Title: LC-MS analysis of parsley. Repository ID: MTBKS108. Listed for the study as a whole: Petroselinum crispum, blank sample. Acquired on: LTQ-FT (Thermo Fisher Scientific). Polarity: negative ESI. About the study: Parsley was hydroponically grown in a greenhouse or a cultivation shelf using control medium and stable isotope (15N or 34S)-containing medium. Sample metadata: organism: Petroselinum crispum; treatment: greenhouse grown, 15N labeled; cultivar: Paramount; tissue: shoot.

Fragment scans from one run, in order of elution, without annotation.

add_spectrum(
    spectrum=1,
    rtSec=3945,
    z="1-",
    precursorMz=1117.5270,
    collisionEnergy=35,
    peaks=[(327.2469, 8), (397.2162, 4), (707.2501, 20), (725.3571, 4), (751.1799, 5), (839.3693, 7), (857.3444, 4), (967.2925, 4), (985.4250, 12), (1011.3374, 85), (1029.4995, 100), (1055.4508, 11), (1073.4860, 24), (1099.4594, 98)]
)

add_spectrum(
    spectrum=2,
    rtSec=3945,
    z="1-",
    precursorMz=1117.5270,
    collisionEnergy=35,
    peaks=[(328.2743, 9), (708.0856, 16), (751.7023, 8), (986.4349, 10), (1011.4055, 13), (1012.4222, 65), (1013.3750, 5), (1029.8364, 36), (1030.5137, 82), (1056.0844, 7), (1056.6931, 5), (1074.4626, 25), (1099.5737, 23), (1100.4221, 100)]
)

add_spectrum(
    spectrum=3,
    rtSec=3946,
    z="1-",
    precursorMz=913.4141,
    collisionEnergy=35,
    peaks=[(459.1308, 12), (477.3057, 4), (549.4089, 2), (637.6642, 2), (781.4019, 15), (797.3057, 100), (825.4774, 17), (869.2872, 75)]
)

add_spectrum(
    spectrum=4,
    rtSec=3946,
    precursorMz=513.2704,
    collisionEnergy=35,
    peaks=[(148.9304, 3), (163.0430, 30), (190.9464, 4), (250.7876, 4), (255.3200, 3), (349.1206, 100), (367.0957, 3), (397.3921, 3), (453.3884, 5), (467.1229, 11), (469.1261, 34), (477.3066, 3), (490.0533, 6), (495.2436, 9)]
)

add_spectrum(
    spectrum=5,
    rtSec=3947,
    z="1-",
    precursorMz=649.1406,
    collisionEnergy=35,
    peaks=[(416.0345, 3), (588.4979, 3), (592.1447, 4), (603.9376, 5), (604.8566, 8), (606.2167, 100), (609.9540, 4), (632.1347, 4)]
)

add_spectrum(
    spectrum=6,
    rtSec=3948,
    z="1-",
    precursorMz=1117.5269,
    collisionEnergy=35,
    peaks=[(327.2918, 12), (707.5759, 6), (708.4961, 6), (751.2854, 9), (902.2565, 9), (986.4303, 22), (1011.4923, 11), (1012.4304, 72), (1029.3630, 7), (1030.4197, 88), (1056.5828, 9), (1074.4362, 17), (1099.5959, 9), (1100.3462, 100)]
)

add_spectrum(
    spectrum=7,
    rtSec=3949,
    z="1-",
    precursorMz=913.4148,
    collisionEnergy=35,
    peaks=[(459.2458, 5), (477.2894, 6), (565.3453, 4), (637.3430, 2), (781.4970, 8), (797.3942, 100), (798.4120, 5), (807.5215, 2), (825.3983, 15), (869.3344, 73), (895.4857, 5)]
)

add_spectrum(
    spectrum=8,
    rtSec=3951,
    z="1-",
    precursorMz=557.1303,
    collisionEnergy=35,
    peaks=[(471.0487, 2), (513.0609, 100)]
)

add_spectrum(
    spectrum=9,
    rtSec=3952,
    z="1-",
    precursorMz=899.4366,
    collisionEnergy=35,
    peaks=[(767.4152, 6), (811.3446, 4), (837.3517, 8), (855.3122, 100), (881.4033, 9)]
)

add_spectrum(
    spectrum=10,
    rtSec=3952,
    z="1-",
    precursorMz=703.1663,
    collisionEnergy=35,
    peaks=[(563.3372, 2), (617.0783, 15), (659.0690, 100), (659.8719, 4)]
)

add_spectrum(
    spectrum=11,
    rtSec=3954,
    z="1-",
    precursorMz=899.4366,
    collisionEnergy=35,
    peaks=[(767.4041, 6), (811.3519, 8), (837.3299, 10), (855.3638, 100), (881.3762, 13)]
)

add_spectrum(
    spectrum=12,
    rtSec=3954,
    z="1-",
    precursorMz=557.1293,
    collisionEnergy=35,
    peaks=[(349.2613, 3), (471.2059, 7), (513.1235, 100)]
)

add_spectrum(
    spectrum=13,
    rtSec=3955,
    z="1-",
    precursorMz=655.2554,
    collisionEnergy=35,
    peaks=[(259.0456, 4), (263.2071, 4), (271.1624, 5), (289.1982, 14), (291.2232, 6), (303.2362, 4), (321.1638, 100), (333.0129, 6), (475.6808, 3), (574.9636, 3), (593.1426, 8), (595.2684, 11), (611.3445, 9), (637.2372, 15)]
)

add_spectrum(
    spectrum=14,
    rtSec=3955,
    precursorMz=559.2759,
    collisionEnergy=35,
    peaks=[(371.3499, 2), (381.9645, 3), (401.2193, 4), (442.0672, 3), (453.3342, 4), (455.3339, 3), (497.2816, 3), (499.3602, 4), (513.3091, 100), (515.1654, 47), (521.5001, 3), (523.1927, 3), (540.4841, 4), (541.3553, 6)]
)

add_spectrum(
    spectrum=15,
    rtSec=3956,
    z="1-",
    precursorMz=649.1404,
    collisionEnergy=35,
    peaks=[(605.1674, 100)]
)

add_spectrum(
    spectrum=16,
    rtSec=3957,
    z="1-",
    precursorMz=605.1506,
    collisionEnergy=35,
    peaks=[(269.0540, 100), (311.1159, 5), (443.2401, 5), (455.2679, 3), (473.1567, 32), (545.1488, 33), (563.1990, 67)]
)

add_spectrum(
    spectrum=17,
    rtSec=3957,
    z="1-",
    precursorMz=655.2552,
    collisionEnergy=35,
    peaks=[(289.2558, 9), (303.2229, 6), (321.1396, 100), (356.1650, 2), (491.1731, 2), (499.3022, 2), (551.1622, 4), (556.9088, 3), (593.3090, 5), (595.1902, 12), (609.4438, 3), (611.2675, 13), (625.2345, 4), (637.3748, 8)]
)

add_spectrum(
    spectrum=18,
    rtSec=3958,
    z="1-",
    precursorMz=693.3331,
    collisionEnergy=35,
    peaks=[(259.2029, 13), (385.2012, 17), (397.2150, 25), (617.2751, 20), (626.0474, 13), (633.3267, 32), (635.0688, 12), (647.1741, 100), (647.9387, 16), (661.2300, 41), (662.6946, 27), (663.3141, 42), (665.4147, 30), (675.3469, 18)]
)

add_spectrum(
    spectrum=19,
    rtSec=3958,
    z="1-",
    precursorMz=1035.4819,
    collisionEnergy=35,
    peaks=[(309.2330, 56), (377.0866, 35), (473.3313, 20), (545.2994, 100), (587.2419, 29), (605.4113, 41), (647.6506, 22), (704.8229, 40), (862.6412, 28), (945.4965, 24), (955.8156, 33), (973.1652, 47), (991.2860, 62), (993.5112, 27)]
)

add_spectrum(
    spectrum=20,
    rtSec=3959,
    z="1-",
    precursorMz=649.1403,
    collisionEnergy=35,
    peaks=[(605.1119, 100)]
)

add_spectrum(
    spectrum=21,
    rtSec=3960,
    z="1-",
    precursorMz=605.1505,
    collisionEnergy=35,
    peaks=[(269.0797, 100), (311.0890, 4), (443.2026, 5), (473.1929, 33), (545.2082, 37), (563.1923, 71)]
)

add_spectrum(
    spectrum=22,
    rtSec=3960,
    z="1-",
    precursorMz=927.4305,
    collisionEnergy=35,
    peaks=[(309.2282, 4), (327.3317, 5), (353.1295, 5), (545.2822, 7), (563.2767, 16), (651.3426, 9), (777.2732, 5), (795.4183, 81), (821.3414, 6), (839.3604, 76), (865.5157, 12), (882.8493, 8), (883.4542, 100), (909.3415, 21)]
)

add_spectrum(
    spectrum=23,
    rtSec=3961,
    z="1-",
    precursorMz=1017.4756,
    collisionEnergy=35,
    peaks=[(309.2412, 100), (516.9922, 6), (741.1588, 9), (814.5531, 7), (906.6820, 9), (930.6853, 14), (972.7455, 11), (973.6151, 8), (981.6655, 9), (985.0240, 40), (999.4891, 47)]
)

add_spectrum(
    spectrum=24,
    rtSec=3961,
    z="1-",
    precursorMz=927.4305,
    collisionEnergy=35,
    peaks=[(546.3324, 5), (563.2687, 7), (564.3121, 8), (651.4882, 7), (652.3883, 6), (795.3894, 6), (796.4400, 72), (822.4388, 10), (839.3539, 5), (840.4445, 75), (866.5053, 12), (883.8634, 28), (884.5378, 100), (910.3717, 29)]
)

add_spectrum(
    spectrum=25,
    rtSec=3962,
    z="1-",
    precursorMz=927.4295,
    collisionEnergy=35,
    peaks=[(309.1531, 3), (327.2455, 5), (545.2172, 5), (563.3352, 12), (651.3817, 8), (765.3836, 4), (777.3785, 5), (794.8730, 5), (795.4888, 72), (821.3465, 6), (839.3770, 62), (865.2859, 11), (883.4284, 100), (909.4083, 17)]
)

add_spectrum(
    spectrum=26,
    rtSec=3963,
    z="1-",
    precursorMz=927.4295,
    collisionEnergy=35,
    peaks=[(327.2657, 5), (545.4163, 6), (546.2779, 6), (564.4700, 8), (651.5665, 6), (652.4976, 6), (778.4622, 8), (795.4062, 14), (796.4194, 91), (822.4250, 12), (840.3753, 84), (866.4111, 13), (884.3270, 100), (910.4507, 26)]
)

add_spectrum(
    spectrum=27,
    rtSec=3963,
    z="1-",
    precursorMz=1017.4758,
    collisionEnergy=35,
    peaks=[(291.3584, 5), (308.0329, 4), (309.0381, 100), (697.0251, 5), (767.1172, 7), (825.5122, 9), (846.3346, 4), (867.3025, 4), (881.5410, 5), (915.0927, 5), (971.3958, 8), (973.3523, 5), (979.0901, 10), (999.4458, 46)]
)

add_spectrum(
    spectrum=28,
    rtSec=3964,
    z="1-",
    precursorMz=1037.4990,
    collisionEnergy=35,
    peaks=[(308.0515, 27), (309.1414, 100), (564.4729, 20), (589.2699, 30), (695.1122, 18), (743.5427, 15), (759.3148, 19), (827.1770, 17), (889.3335, 17), (907.4991, 18), (975.3225, 73), (1001.5208, 62), (1005.6445, 39), (1019.2849, 100)]
)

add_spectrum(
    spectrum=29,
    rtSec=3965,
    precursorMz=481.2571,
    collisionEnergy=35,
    peaks=[(153.0070, 12), (226.9664, 3), (245.0271, 100), (253.2458, 19), (331.0107, 3), (401.3616, 2), (437.1590, 2), (463.3864, 4)]
)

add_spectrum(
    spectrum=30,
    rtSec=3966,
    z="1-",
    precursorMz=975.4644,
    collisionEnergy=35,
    peaks=[(291.1584, 5), (309.0756, 100), (531.3318, 4), (563.3243, 5), (795.6926, 2), (844.9649, 3), (898.6369, 6), (913.5295, 12), (931.3257, 4), (937.1411, 3), (957.6384, 16)]
)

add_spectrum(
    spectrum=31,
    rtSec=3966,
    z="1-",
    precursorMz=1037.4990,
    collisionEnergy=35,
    peaks=[(309.1549, 100), (563.0261, 12), (588.4625, 37), (699.3571, 11), (907.4602, 25), (919.1741, 13), (943.4612, 18), (947.3171, 16), (949.2225, 19), (957.3558, 22), (975.3416, 54), (983.5077, 24), (1001.6128, 24), (1019.4404, 73)]
)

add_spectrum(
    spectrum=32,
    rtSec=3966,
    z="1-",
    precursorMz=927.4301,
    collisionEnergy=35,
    peaks=[(355.2998, 4), (547.2075, 5), (565.1685, 5), (653.2093, 10), (737.4413, 5), (796.8857, 24), (797.5228, 53), (823.4115, 5), (840.8948, 23), (841.5201, 75), (867.1412, 6), (884.2080, 5), (885.4515, 100), (911.2550, 31)]
)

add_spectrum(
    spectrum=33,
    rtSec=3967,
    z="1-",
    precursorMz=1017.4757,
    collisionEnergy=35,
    peaks=[(309.1969, 100), (310.2399, 81), (335.0596, 10), (353.3126, 15), (709.5627, 15), (828.3571, 16), (877.2627, 44), (896.2124, 22), (924.8766, 18), (956.4818, 54), (974.0848, 13), (986.7549, 7), (999.7135, 36), (1000.3857, 76)]
)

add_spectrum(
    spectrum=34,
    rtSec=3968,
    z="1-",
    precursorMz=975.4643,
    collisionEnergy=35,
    peaks=[(275.1897, 4), (291.1810, 2), (309.1962, 100), (316.2802, 7), (778.8107, 8), (827.3311, 8), (845.6966, 4), (895.6505, 5), (913.2997, 14), (931.0929, 3), (953.6321, 8), (957.1536, 7)]
)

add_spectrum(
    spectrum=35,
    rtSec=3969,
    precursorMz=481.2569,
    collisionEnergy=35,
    peaks=[(153.0096, 15), (227.0643, 6), (244.9964, 100), (253.2738, 21), (281.0220, 6), (330.9317, 4), (421.4189, 2), (437.5016, 3)]
)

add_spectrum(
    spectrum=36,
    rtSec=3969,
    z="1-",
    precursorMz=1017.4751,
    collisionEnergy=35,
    peaks=[(309.1158, 100), (310.1605, 31), (664.3210, 6), (717.3777, 46), (973.7371, 12), (982.0592, 15), (986.6428, 9), (999.9529, 14)]
)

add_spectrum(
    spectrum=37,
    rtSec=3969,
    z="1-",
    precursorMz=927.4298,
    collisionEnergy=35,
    peaks=[(310.1735, 6), (353.3315, 6), (547.3599, 5), (565.4108, 16), (652.8076, 7), (696.5356, 6), (796.6867, 17), (797.4412, 99), (840.5888, 16), (841.4524, 89), (867.3500, 14), (884.8990, 26), (885.5541, 100), (911.1519, 20)]
)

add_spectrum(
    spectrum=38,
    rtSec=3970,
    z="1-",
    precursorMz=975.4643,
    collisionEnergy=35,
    peaks=[(292.2596, 5), (309.1695, 100), (310.1559, 23), (554.6683, 6), (870.2817, 6), (874.1308, 6), (887.5189, 5), (914.5204, 22), (931.6363, 19), (932.3130, 11), (933.5196, 8), (955.2422, 9), (958.3080, 33), (959.2868, 8)]
)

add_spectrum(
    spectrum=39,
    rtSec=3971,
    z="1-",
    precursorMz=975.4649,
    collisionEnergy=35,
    peaks=[(309.0776, 100), (310.1945, 8), (359.4244, 7), (562.8172, 3), (619.5411, 6), (706.4459, 2), (743.1970, 4), (790.6304, 5), (828.4718, 3), (926.5075, 3), (932.4648, 4), (947.4815, 6), (958.1734, 21)]
)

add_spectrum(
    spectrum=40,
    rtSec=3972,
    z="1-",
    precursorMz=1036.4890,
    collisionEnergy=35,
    peaks=[(308.1158, 39), (309.0320, 61), (349.2174, 33), (527.3894, 31), (588.2145, 30), (605.4189, 45), (659.3519, 46), (689.3008, 46), (739.5067, 28), (844.8000, 59), (956.4325, 100), (1000.3816, 35), (1015.8555, 26), (1018.2593, 47)]
)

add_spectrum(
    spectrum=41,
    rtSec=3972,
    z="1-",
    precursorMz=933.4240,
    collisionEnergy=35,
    peaks=[(580.8860, 5), (639.2795, 6), (725.0313, 5), (749.1891, 15), (767.3068, 38), (771.3196, 8), (801.2957, 4), (811.3143, 100), (855.2686, 98), (855.8838, 6), (869.2623, 4), (873.6505, 6), (889.2731, 76), (915.6081, 5)]
)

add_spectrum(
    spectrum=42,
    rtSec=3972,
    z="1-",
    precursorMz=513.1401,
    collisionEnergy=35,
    peaks=[(163.0504, 34), (186.9351, 4), (291.1819, 2), (325.1158, 2), (349.1941, 100), (367.1911, 3), (395.3439, 4), (455.2106, 4), (467.1905, 8), (469.3346, 16), (477.2831, 2), (493.1815, 8), (494.4872, 3), (495.3442, 8)]
)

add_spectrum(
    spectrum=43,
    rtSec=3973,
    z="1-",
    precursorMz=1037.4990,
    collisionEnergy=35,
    peaks=[(290.9761, 9), (309.0924, 100), (310.1658, 56), (589.3019, 22), (726.6050, 18), (887.9720, 17), (892.2656, 9), (930.7280, 11), (958.1561, 10), (963.0869, 13), (976.3582, 32), (1002.1951, 14), (1018.0203, 14), (1019.8087, 18)]
)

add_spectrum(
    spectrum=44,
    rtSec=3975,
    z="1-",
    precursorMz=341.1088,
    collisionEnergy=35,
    peaks=[(100.9455, 8), (112.9727, 27), (118.9216, 8), (131.0662, 4), (143.1220, 15), (160.9134, 19), (179.0067, 100), (183.0674, 4), (235.1883, 7), (295.2051, 9), (297.2290, 7), (322.6530, 6), (323.2961, 21), (325.2553, 11)]
)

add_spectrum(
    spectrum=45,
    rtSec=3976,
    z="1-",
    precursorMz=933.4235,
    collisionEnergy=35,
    peaks=[(343.1229, 3), (531.8679, 3), (743.5557, 4), (749.5255, 4), (757.1501, 3), (762.4443, 3), (767.4218, 7), (777.5091, 12), (811.3798, 100), (821.4139, 4), (845.3263, 5), (855.3714, 58), (880.0286, 4), (889.3087, 50)]
)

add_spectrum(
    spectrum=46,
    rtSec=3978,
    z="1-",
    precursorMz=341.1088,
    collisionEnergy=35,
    peaks=[(100.9904, 6), (113.0163, 26), (118.9638, 9), (130.9575, 7), (142.9781, 17), (160.9521, 19), (178.9710, 100), (279.2507, 4), (280.9243, 3), (295.2223, 4), (296.1627, 5), (297.0225, 5), (323.2738, 27), (325.2720, 5)]
)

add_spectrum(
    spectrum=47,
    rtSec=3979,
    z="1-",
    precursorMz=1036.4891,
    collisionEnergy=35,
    peaks=[(309.2139, 18), (458.2282, 25), (587.3428, 23), (588.1636, 63), (606.2095, 17), (948.2336, 20), (956.4081, 23), (973.7958, 100), (974.5872, 30), (996.5220, 23), (1000.2113, 23), (1002.3583, 27), (1016.4940, 38), (1018.2802, 65)]
)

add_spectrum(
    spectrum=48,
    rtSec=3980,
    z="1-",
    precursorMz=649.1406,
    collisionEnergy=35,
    peaks=[(485.7057, 4), (566.1887, 2), (587.4001, 5), (604.1513, 5), (605.1702, 9), (606.2668, 100), (631.7103, 5)]
)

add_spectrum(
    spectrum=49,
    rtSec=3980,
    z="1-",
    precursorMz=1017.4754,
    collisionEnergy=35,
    peaks=[(309.1028, 100), (310.3500, 72), (311.1672, 27), (861.1271, 8), (887.5050, 15), (889.3809, 38), (913.6141, 11), (931.0221, 11), (939.3931, 15), (956.8643, 14), (975.3961, 86), (985.1914, 9), (992.1298, 19), (1001.0211, 75)]
)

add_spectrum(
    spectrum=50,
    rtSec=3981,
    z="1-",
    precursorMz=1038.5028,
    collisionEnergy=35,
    peaks=[(310.1263, 58), (430.3914, 12), (606.4055, 13), (630.5908, 13), (866.1334, 8), (906.1503, 14), (908.3027, 10), (930.9292, 26), (958.1785, 37), (976.1674, 31), (994.0250, 13), (1002.6744, 8), (1012.8107, 12), (1020.2896, 100)]
)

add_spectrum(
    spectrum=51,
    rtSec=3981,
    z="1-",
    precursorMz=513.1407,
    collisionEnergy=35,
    peaks=[(162.9979, 40), (259.0647, 4), (291.1155, 3), (349.1481, 100), (367.2466, 5), (393.2055, 3), (427.0902, 2), (455.3049, 2), (467.2750, 9), (469.3132, 33), (471.1823, 5), (485.4250, 4), (494.3852, 3), (495.2399, 6)]
)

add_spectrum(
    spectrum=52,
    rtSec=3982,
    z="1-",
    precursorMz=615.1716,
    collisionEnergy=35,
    peaks=[(307.1959, 24), (425.2166, 14), (427.2286, 75), (451.1027, 21), (469.1656, 85), (471.1858, 100), (481.1349, 17), (509.4484, 30), (511.5367, 16), (513.2173, 24), (525.2001, 11), (553.2356, 18), (571.2448, 54), (597.5547, 16)]
)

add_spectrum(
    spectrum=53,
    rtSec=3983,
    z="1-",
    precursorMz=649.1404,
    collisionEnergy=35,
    peaks=[(372.8447, 2), (397.3684, 2), (430.3329, 3), (530.1406, 2), (571.7298, 3), (587.7924, 2), (604.1974, 17), (605.5315, 11), (606.2307, 100), (608.1340, 3), (617.0599, 4), (618.3221, 4), (619.3538, 3), (630.8969, 5)]
)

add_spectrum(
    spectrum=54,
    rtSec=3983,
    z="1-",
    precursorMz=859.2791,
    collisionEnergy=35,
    peaks=[(727.1969, 100)]
)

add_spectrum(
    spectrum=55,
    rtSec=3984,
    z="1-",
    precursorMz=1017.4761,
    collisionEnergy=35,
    peaks=[(307.9608, 14), (308.9988, 100), (310.0674, 80), (311.2321, 77), (556.3679, 11), (761.2578, 19), (843.3186, 9), (854.1791, 9), (938.3022, 26), (957.4683, 33), (975.3503, 24), (1000.1454, 7), (1001.0854, 48), (1001.7981, 14)]
)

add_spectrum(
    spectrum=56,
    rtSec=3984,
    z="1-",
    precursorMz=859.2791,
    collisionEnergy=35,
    peaks=[(662.0640, 5), (710.1583, 4), (727.6910, 58), (728.3345, 100), (815.9765, 2)]
)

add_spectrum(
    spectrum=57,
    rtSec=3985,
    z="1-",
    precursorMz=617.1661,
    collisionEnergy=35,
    peaks=[(228.9968, 3), (289.0261, 8), (307.0818, 3), (409.1387, 100), (427.4047, 6), (431.1223, 4), (453.2140, 64), (471.2514, 51), (485.1650, 3), (571.2675, 12), (572.3684, 3), (573.2698, 85), (598.7303, 6), (599.3779, 15)]
)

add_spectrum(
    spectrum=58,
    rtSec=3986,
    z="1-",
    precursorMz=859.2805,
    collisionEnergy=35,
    peaks=[(727.1940, 100)]
)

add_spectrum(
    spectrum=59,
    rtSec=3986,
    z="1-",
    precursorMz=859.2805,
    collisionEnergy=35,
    peaks=[(727.5542, 41), (728.3065, 100)]
)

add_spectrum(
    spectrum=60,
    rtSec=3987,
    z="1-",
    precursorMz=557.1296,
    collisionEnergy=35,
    peaks=[(513.1442, 100)]
)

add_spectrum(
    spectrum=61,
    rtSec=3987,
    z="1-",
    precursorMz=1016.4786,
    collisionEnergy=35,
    peaks=[(308.0752, 100), (384.8347, 9), (632.1248, 18), (783.1448, 23), (806.2498, 6), (908.2900, 7), (928.3522, 11), (956.6121, 8), (960.0892, 14), (964.0815, 17), (972.0452, 16), (979.7689, 6), (996.2729, 6), (998.2740, 71)]
)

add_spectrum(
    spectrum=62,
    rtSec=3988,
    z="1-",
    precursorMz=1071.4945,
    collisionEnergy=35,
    peaks=[(488.8518, 3), (795.3269, 77), (796.3995, 3), (941.3069, 100), (1053.3735, 46)]
)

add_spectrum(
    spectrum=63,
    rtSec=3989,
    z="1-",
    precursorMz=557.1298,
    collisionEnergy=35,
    peaks=[(471.1213, 4), (513.1191, 100), (539.2459, 3)]
)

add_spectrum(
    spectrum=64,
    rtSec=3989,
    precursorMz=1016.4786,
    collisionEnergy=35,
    peaks=[(290.1371, 5), (308.1760, 100), (685.5260, 4), (704.6166, 6), (855.9506, 4), (856.9978, 11), (928.7961, 3), (954.6428, 17), (956.2007, 6), (972.7100, 11), (997.0559, 13), (998.3000, 13)]
)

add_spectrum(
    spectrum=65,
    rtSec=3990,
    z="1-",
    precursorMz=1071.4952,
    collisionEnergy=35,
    peaks=[(361.9815, 4), (563.1340, 2), (691.2827, 2), (794.7959, 2), (795.4291, 100), (796.4274, 3), (923.4410, 4), (941.4388, 83), (1053.4119, 44)]
)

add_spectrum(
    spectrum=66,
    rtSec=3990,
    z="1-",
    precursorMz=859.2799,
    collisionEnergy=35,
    peaks=[(684.9962, 2), (727.2038, 10), (728.4654, 21), (729.1953, 100), (775.5505, 3), (817.1959, 4)]
)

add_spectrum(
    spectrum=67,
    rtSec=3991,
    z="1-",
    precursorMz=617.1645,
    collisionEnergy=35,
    peaks=[(269.1478, 4), (289.2262, 5), (409.1855, 100), (427.3690, 7), (453.1261, 51), (471.1222, 49), (473.0324, 4), (481.5110, 4), (555.4028, 13), (571.3792, 7), (572.7023, 14), (573.3638, 96), (585.2859, 4), (599.2408, 31)]
)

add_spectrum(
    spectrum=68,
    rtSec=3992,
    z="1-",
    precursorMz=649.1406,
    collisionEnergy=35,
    peaks=[(605.2479, 100)]
)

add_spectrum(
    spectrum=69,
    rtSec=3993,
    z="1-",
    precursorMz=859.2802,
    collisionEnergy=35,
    peaks=[(505.6807, 3), (551.3802, 2), (711.4070, 3), (727.1657, 6), (728.3809, 35), (729.2197, 100), (799.2913, 2), (817.1750, 2)]
)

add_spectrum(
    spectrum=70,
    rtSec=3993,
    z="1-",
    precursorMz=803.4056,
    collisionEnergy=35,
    peaks=[(397.2419, 7), (591.2746, 4), (609.2772, 2), (651.1091, 4), (699.0098, 5), (737.7908, 5), (742.3636, 4), (743.7148, 2), (757.6050, 4), (759.0833, 14), (771.4220, 4), (785.3787, 100)]
)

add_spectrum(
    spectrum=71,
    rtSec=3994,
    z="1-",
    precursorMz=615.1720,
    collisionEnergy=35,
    peaks=[(349.1177, 19), (389.1007, 10), (425.3513, 10), (427.2630, 46), (451.3276, 16), (469.1872, 100), (471.2049, 78), (509.4016, 9), (513.0483, 10), (529.2944, 13), (553.2944, 15), (571.2819, 23), (596.0586, 9), (597.1798, 15)]
)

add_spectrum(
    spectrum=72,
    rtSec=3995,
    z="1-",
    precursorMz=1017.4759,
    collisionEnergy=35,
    peaks=[(291.1975, 3), (308.2384, 8), (309.0824, 100), (955.3210, 8), (998.4513, 5), (999.0813, 15)]
)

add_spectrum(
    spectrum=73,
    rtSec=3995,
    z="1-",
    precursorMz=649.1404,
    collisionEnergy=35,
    peaks=[(605.2199, 100), (631.5370, 2)]
)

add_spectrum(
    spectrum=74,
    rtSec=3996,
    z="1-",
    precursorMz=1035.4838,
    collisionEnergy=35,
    peaks=[(309.2204, 55), (472.9205, 26), (576.9169, 24), (589.4183, 25), (605.1870, 29), (703.5927, 68), (743.8031, 31), (908.8073, 27), (912.7599, 42), (948.6990, 63), (961.3429, 26), (991.6438, 25), (999.4645, 100), (1017.1265, 64)]
)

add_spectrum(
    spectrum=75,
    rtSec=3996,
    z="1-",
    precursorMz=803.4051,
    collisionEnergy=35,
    peaks=[(357.9747, 2), (402.2051, 2), (405.4655, 4), (513.2892, 3), (591.1183, 14), (609.2474, 4), (629.2934, 3), (699.1905, 3), (742.4825, 2), (756.4340, 4), (757.5092, 6), (759.3206, 14), (785.4223, 100), (786.0325, 2)]
)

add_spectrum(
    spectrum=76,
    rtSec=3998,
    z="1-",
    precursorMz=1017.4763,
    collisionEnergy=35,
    peaks=[(290.9548, 9), (309.2382, 100), (772.5083, 2), (937.3009, 3), (954.7429, 3), (955.5610, 6), (999.1040, 36)]
)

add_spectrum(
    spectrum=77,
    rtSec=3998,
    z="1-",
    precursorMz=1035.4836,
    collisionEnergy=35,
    peaks=[(309.0056, 100), (563.1777, 36), (570.1990, 33), (703.9921, 43), (704.6318, 9), (705.5814, 16), (759.5974, 12), (885.3778, 20), (915.1744, 16), (973.3567, 11), (991.3933, 11), (999.5928, 23), (1015.7196, 32), (1019.9417, 20)]
)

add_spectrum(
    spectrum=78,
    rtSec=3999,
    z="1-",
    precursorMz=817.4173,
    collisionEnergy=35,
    peaks=[(249.1767, 100), (445.1354, 18), (497.0377, 65), (537.1387, 21), (561.2850, 17), (605.3748, 71), (641.1924, 29), (676.9028, 78), (677.8210, 27), (695.1787, 36), (743.5087, 19), (755.4457, 43), (771.4508, 27), (798.9795, 41)]
)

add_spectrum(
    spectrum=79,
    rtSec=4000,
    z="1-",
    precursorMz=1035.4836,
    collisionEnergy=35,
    peaks=[(309.2283, 22), (653.6515, 14), (761.5020, 12), (825.4897, 16), (887.2783, 42), (905.0112, 11), (970.2461, 9), (975.4631, 41), (982.8594, 24), (993.4243, 29), (1001.3448, 27), (1007.1990, 33), (1018.9473, 100), (1019.5842, 40)]
)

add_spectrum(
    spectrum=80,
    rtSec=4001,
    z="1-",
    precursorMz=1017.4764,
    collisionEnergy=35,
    peaks=[(290.9712, 6), (309.0974, 100), (310.0538, 39), (646.8005, 2), (759.8600, 4), (795.6311, 2), (938.5098, 5), (956.3590, 37), (972.2393, 14), (974.3779, 3), (988.3059, 3), (995.9817, 3), (1000.3186, 42)]
)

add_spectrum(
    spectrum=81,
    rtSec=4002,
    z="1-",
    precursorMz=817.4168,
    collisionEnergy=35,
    peaks=[(253.2136, 18), (409.1910, 13), (445.1841, 38), (458.0754, 18), (485.0628, 35), (676.7978, 100), (677.4294, 60), (695.2190, 21), (712.0683, 22), (729.1107, 14), (740.6863, 14), (781.0107, 15), (783.4725, 32), (799.2076, 61)]
)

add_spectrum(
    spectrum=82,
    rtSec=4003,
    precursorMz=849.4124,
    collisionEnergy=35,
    peaks=[(582.1507, 27), (646.9334, 29), (649.3076, 23), (677.1522, 61), (687.3632, 32), (731.2097, 43), (732.9406, 64), (763.3734, 30), (764.7664, 30), (789.6058, 23), (791.5233, 39), (805.4809, 27), (808.2950, 90), (831.3828, 100)]
)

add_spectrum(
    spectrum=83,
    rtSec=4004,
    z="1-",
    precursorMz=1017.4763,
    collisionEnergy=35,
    peaks=[(291.2383, 6), (292.0927, 6), (309.0737, 100), (310.1667, 42), (474.9876, 10), (734.5675, 9), (768.6539, 5), (886.0464, 8), (888.2549, 7), (956.5334, 12), (982.6458, 6), (1000.4207, 70)]
)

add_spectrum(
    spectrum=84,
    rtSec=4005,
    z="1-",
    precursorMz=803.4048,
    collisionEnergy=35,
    peaks=[(584.2844, 2), (591.1617, 7), (592.2866, 5), (619.1417, 3), (727.7072, 3), (757.7892, 2), (760.8021, 2), (786.4752, 100)]
)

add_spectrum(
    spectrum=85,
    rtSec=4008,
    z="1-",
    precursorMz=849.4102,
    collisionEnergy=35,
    peaks=[(243.8046, 32), (471.0510, 33), (544.9489, 47), (565.6057, 26), (647.2518, 71), (669.4744, 28), (678.9808, 100), (693.5858, 28), (770.4874, 47), (781.2812, 32), (789.9324, 54), (804.9853, 90), (827.1980, 30), (831.6702, 34)]
)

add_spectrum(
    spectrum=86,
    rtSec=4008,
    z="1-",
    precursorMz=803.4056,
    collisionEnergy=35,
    peaks=[(482.4531, 3), (545.3481, 6), (563.1603, 3), (592.3978, 5), (610.2551, 5), (678.0056, 3), (758.0195, 6), (784.3323, 2), (786.4330, 100)]
)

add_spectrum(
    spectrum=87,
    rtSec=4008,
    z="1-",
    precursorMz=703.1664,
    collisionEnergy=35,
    peaks=[(617.1959, 6), (659.0640, 100)]
)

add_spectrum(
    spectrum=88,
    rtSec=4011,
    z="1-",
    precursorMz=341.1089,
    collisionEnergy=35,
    peaks=[(101.0077, 7), (112.9626, 19), (119.0274, 14), (130.8659, 5), (143.0027, 18), (160.9365, 20), (179.0305, 100), (199.1347, 4), (279.0231, 6), (295.2256, 5), (297.1417, 22), (322.1971, 5), (323.1928, 32), (325.2949, 4)]
)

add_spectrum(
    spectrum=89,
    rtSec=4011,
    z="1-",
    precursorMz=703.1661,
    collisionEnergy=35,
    peaks=[(617.1971, 3), (659.0660, 100)]
)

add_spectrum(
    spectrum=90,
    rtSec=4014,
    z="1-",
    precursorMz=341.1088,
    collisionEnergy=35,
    peaks=[(100.8968, 8), (113.0358, 21), (118.9957, 18), (130.9393, 8), (143.0415, 15), (149.0706, 5), (160.9857, 17), (179.0224, 100), (281.3075, 5), (283.0786, 5), (297.1559, 19), (305.2051, 5), (323.1707, 39), (325.2631, 8)]
)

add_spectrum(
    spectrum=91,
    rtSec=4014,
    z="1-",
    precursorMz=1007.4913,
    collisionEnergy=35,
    peaks=[(308.3570, 5), (309.0421, 100), (379.1489, 3), (587.2487, 3), (589.0892, 7), (656.8478, 4), (699.5157, 5), (820.8485, 3), (859.5245, 3), (866.9786, 6), (919.3003, 3), (945.4603, 16), (988.0820, 4), (989.4150, 35)]
)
